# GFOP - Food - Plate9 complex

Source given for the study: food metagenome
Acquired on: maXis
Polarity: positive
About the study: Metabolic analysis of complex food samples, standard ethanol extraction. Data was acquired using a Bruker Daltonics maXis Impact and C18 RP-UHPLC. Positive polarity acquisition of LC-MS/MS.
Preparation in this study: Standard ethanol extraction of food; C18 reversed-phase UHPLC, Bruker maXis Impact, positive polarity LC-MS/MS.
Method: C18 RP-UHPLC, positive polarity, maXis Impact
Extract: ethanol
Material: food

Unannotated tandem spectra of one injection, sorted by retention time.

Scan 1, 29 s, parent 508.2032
strong (>30%): 120.0810 166.0866
medium (5-30%): 121.0844 149.0611 167.0891
weak (<5%): 131.0476

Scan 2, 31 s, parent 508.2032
strong (>30%): 120.0813 166.0865
medium (5-30%): 121.0842 131.0491 149.0590 167.0907
weak (<5%): 181.0710

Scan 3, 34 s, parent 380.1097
strong (>30%): 181.0718 203.0534 216.1236 273.0514
medium (5-30%): 120.0818 138.0648 150.0901 151.0941 180.1019 182.0746 196.0988 198.1131 217.1268 219.0191 219.0480 221.0647 237.0292 255.0396 293.1496 295.1661 296.1681 297.0504 315.0622 343.1863
weak (<5%): 166.0847 249.1609 294.1533 325.1743

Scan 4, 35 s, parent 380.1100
strong (>30%): 181.0722 203.0530 216.1230 273.0496
medium (5-30%): 138.0656 150.0913 182.0739 198.1122 203.1409 217.1254 221.0644 237.0301 255.0400 295.1655 297.0506 315.0611
weak (<5%): 180.1031 199.1160 200.0459 204.0574 219.0484 249.1595 274.0540 293.1509 294.1519 341.1689 342.1734 343.1849

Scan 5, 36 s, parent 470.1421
strong (>30%): 181.0719
medium (5-30%): 182.0743 200.0452 255.0379 273.0506 289.1246 293.0636 297.0513 315.0620 399.0875 417.0945 418.0968
weak (<5%): 138.0671 209.0496 279.0399 290.1268

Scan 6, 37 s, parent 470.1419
strong (>30%): 181.0720
medium (5-30%): 138.0666 182.0757 255.0405 273.0510 289.1255 293.0628 297.0499 315.0610 399.0838 417.0945
weak (<5%): 200.0457 209.0502 237.0299 290.1293 418.0950

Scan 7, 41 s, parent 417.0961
strong (>30%): 138.0671 181.0722 217.0475 237.1224
medium (5-30%): 97.0273 120.0789 123.0449 148.1116 156.0748 175.1216 182.0723 211.1472 235.0811 235.1048 236.0871 237.0822 238.0707 239.0982 242.0995 247.0604 255.0421 273.0489 287.1133 331.1321 369.0968 403.1060 415.0578 415.2385

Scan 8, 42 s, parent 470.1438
strong (>30%): 181.0723 289.1264 417.0951
medium (5-30%): 138.0672 182.0758 255.0404 273.0505 293.0639 297.0504 315.0606 399.0853 418.0976
weak (<5%): 200.0435 209.0507 237.0322 290.1292 435.1069

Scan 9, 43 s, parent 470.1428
strong (>30%): 181.0722 417.0943
medium (5-30%): 138.0660 182.0739 209.0490 255.0398 273.0509 289.1259 293.0633 297.0502 315.0613 399.0834 418.0990
weak (<5%): 200.0456 237.0295 274.0539 290.1297 435.1070

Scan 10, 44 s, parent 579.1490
strong (>30%): 181.0719 273.0507 297.0534 417.0947
medium (5-30%): 203.0528 219.0697 237.0300 237.1076 242.0404 255.0409 276.9959 279.0355 281.0747 309.0650 311.0674 313.0275 315.0612 321.0873 361.0953 365.1030 399.0838 400.0970 401.1466 403.1028 415.0571 418.0965 425.1502 435.1068

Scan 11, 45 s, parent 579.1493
strong (>30%): 181.0719 273.0525 297.0510 417.0909
medium (5-30%): 182.0778 218.0620 219.0182 219.0664 237.0255 237.1045 255.0395 276.9999 279.0406 295.0605 298.0500 309.0533 315.0616 327.0702 361.0917 365.1049 374.0910 391.0956 399.0831 401.1408 403.1078 415.0672 418.0963 425.1456

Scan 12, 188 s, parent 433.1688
strong (>30%): 433.1695
medium (5-30%): 120.0803 123.0456 139.0412 289.1238 371.1677 372.1649 373.1429
weak (<5%): 127.0393 158.0903 271.0631 431.1597

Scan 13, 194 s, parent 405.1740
strong (>30%): 405.1721
medium (5-30%): 120.0815 129.0676 230.1388 323.1949
weak (<5%): 86.0991 164.1081 212.1302 216.1218 231.1138 371.2191

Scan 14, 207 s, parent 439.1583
strong (>30%): 164.1071 230.1384 357.1805 439.1567
medium (5-30%): 86.0978 103.0415 127.0389 128.0436 135.0794 145.0494 156.0716 166.0876 168.1026 194.1156 196.1338 212.1282 231.1409 244.0964 248.1497 279.1718 292.1158 311.1779 358.1850 387.1925 405.2032 406.2038 423.2086 437.2352

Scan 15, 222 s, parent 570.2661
strong (>30%): 164.1068 230.1397 293.1490 321.1447 486.2256 498.2249 516.2323
medium (5-30%): 194.1189 196.1337 198.0786 212.1258 215.1389 221.1287 231.1441 239.1380 246.0955 248.1549 277.1221 294.1572 305.1496 323.1612 341.1687 351.1517 373.1401 403.1547 468.2137 487.2268 552.2771

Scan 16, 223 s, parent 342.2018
strong (>30%): 147.0437 163.0398
medium (5-30%): 86.0983 105.0355 119.0492 135.0449 145.0292 163.0737 164.0426 183.1136 296.1040
weak (<5%): 132.1014 148.0489 279.1050 311.1276

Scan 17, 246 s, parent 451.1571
strong (>30%): 451.1576
medium (5-30%): 120.0826 149.0565 307.1243 389.1582 390.1641
weak (<5%): 127.0379 285.1081 287.0525 391.1422

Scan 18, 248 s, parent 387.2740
strong (>30%): 205.1306
medium (5-30%): 178.1224 206.1353
weak (<5%): 196.1354

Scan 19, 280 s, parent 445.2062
strong (>30%): 445.2046
medium (5-30%): 297.0378 383.2023
weak (<5%): 287.0645 301.1617 385.1803

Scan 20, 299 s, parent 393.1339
strong (>30%): 123.0453 147.0444 241.0852
medium (5-30%): 117.0689 119.0491 145.0639 164.0399 165.0557 171.0441 171.0829 207.0661 242.0923 243.0936
weak (<5%): 143.0443 161.0603 163.0388 195.0752 199.0826

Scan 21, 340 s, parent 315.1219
strong (>30%): 105.0346 149.0599
medium (5-30%): 141.1306 150.0648
weak (<5%): 131.0879 173.1217

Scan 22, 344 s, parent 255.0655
strong (>30%): 153.0189 255.0648
medium (5-30%): 103.0560 131.0485 151.0378
weak (<5%): 171.0309

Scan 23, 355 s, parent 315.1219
strong (>30%): 105.0351 149.0602
medium (5-30%): 150.0653
weak (<5%): 106.0345

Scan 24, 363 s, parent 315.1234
strong (>30%): 149.0596
medium (5-30%): 93.0689 105.0351 121.1047 150.0631 313.2639

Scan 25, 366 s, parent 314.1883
strong (>30%): 105.0352 149.0600
medium (5-30%): 150.0624 233.1564
weak (<5%): 224.1517

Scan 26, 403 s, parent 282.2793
strong (>30%): 104.1085 125.0003 136.9314 184.0750 198.9689
medium (5-30%): 60.0848 67.0567 86.0980 95.0846 109.1027 121.1009 133.1003 139.0314 146.9978 148.0368 149.0141 154.9381 159.0561 162.9461 172.9510 180.9561 190.9611 191.0587 201.0516 216.9815 224.1495 228.9821 240.0993

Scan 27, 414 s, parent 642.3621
strong (>30%): 339.2903
medium (5-30%): 188.0924 220.0368 340.2939
weak (<5%): 206.1042 341.2963 463.2186

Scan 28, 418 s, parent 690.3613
strong (>30%): 188.0917 387.2898 606.3199
medium (5-30%): 122.0611 140.0718 141.0748 152.0700 170.0826 206.1024 220.0370 294.0746 388.2934 389.3065 588.3057 589.3130 607.3181 636.3248 672.3539
weak (<5%): 145.1031 189.0968 313.2731 618.3172 654.3465

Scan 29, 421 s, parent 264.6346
strong (>30%): 112.9908 136.9303 154.9416 184.0736 190.9629 216.9786
medium (5-30%): 86.0986 104.1079 125.0021 130.9998 139.0310 149.0163 162.9467 172.9517 180.9582 198.9705 210.9691 228.9860

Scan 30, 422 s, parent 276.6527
strong (>30%): 104.1089 112.9920 136.9295 184.0728 198.9669
medium (5-30%): 86.0974 124.9996 131.0019 131.0519 139.0322 149.0100 154.9409 162.9491 172.9534 180.9598 189.0535 190.9621 216.9787 228.9783

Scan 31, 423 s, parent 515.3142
strong (>30%): 104.1078 459.2493
medium (5-30%): 146.9819 184.0739 313.2746 460.2532 478.3284 515.3141
weak (<5%): 86.0978 240.1001 314.2791 479.3329 485.7763

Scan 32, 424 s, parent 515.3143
strong (>30%): 104.1074 184.0734 459.2484
medium (5-30%): 125.0001 146.9836 313.2718 460.2502
weak (<5%): 86.0970 185.0783 258.1116 314.2809 335.1906 353.1999

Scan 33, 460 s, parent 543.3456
strong (>30%): 104.1076 487.2803
medium (5-30%): 146.9820 341.3059 488.2833 506.3619 543.3437
weak (<5%): 86.0978 342.3092 513.8094 541.3341

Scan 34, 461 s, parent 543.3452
strong (>30%): 104.1071 487.2798
medium (5-30%): 146.9813 341.3056 488.2837 506.3568
weak (<5%): 86.0990 184.0761 342.3040 489.2882 541.3228

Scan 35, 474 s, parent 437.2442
strong (>30%): 98.9853 136.9311 154.9430 172.9522 190.9648 228.9767 298.9778 313.2755 316.9965
medium (5-30%): 155.0073 184.0750 210.9685 238.9647 256.9738 335.0065 339.2917

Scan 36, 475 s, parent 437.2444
strong (>30%): 136.9299 154.9423 155.0098 172.9531 183.0430 190.9628 228.9778 256.9751 298.9806 313.2720 316.9984
medium (5-30%): 85.1033 98.9853 196.9507 210.9678 232.9698 238.9654 246.9854 280.9731 335.0049 337.2119

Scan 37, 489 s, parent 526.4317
strong (>30%): 89.0610 133.0870 160.0764 177.1113 184.0749 327.2011
medium (5-30%): 134.0921 161.0798 178.1165 185.0777 221.1413 239.1518 283.1748 328.2077 511.3961 524.3654
weak (<5%): 87.0463

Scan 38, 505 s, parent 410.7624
strong (>30%): 337.2054
medium (5-30%): 125.0005 163.0151 184.0708 319.1952 320.1982 338.2088 355.2141
weak (<5%): 86.0982 198.9707 339.2050 356.2190

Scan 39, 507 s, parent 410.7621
strong (>30%): 337.2048
medium (5-30%): 86.0982 125.0003 163.0152 216.9796 319.1945 320.1987 338.2088 355.2164
weak (<5%): 184.0742 198.9705 339.2126 356.2220

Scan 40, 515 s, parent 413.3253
strong (>30%): 337.2053 413.3250
medium (5-30%): 124.9998 163.0153 319.1973 320.2012 338.2104 355.2154
weak (<5%): 86.0980 180.9574 184.0744 198.9658 216.9785 258.0494 356.2172

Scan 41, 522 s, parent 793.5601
strong (>30%): 184.0739
medium (5-30%): 146.9824 185.0768 599.5018 621.4877 622.4894 745.4791 782.5713 783.5721
weak (<5%): 502.3323 746.4858

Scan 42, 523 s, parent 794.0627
strong (>30%): 184.0735
medium (5-30%): 146.9812 185.0773 502.3293 621.4882 622.4892 745.4780 782.5701 783.5729
weak (<5%): 599.5020 746.4883

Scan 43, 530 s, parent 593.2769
strong (>30%): 593.2770
medium (5-30%): 533.2537 534.2571 591.2574
weak (<5%): 184.0733 460.2247

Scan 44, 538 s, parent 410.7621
strong (>30%): 337.2048
medium (5-30%): 125.0006 163.0178 184.0735 198.9685 319.1916 338.2097 355.2146
weak (<5%): 180.9606 216.9764 356.2172

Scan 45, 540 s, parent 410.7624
strong (>30%): 337.2051
medium (5-30%): 86.0978 124.9992 163.0145 173.0988 181.0265 191.1048 319.1969 320.1993 338.2104 355.2167
weak (<5%): 408.3333

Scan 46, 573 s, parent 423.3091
strong (>30%): 423.3096
medium (5-30%): 136.0780 145.0834 174.9907 185.0090 189.0085 313.2749
weak (<5%): 116.9737 190.9976 395.2287

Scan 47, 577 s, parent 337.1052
strong (>30%): 298.3102
medium (5-30%): 256.2664 299.3175 337.1073

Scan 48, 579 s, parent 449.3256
strong (>30%): 163.1234 449.3250
medium (5-30%): 135.0904 164.1297 339.2905 446.4105 447.4149
weak (<5%): 145.0838 180.1476 361.2692 430.3695 446.3680 447.2921

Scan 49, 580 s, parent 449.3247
strong (>30%): 163.1243 449.3258
medium (5-30%): 180.1483 187.0348 191.1231 193.1362 446.4083 447.2945

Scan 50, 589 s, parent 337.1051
strong (>30%): 184.0729 236.2376
medium (5-30%): 86.0979 124.9999 185.0757 237.2325 254.2826 256.2635 264.2687 270.2806 320.3307 337.1015

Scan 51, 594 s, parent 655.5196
strong (>30%): 512.4843 530.4954 531.4949
medium (5-30%): 81.0705 95.0871 257.2265 274.2530 334.3109 335.3181 513.4865 532.5018 637.5059
weak (<5%): 109.1021 123.1187 145.1020 179.1813 256.2657 275.2520 337.1091 338.1098 348.3245 514.4821 638.5098 652.4716
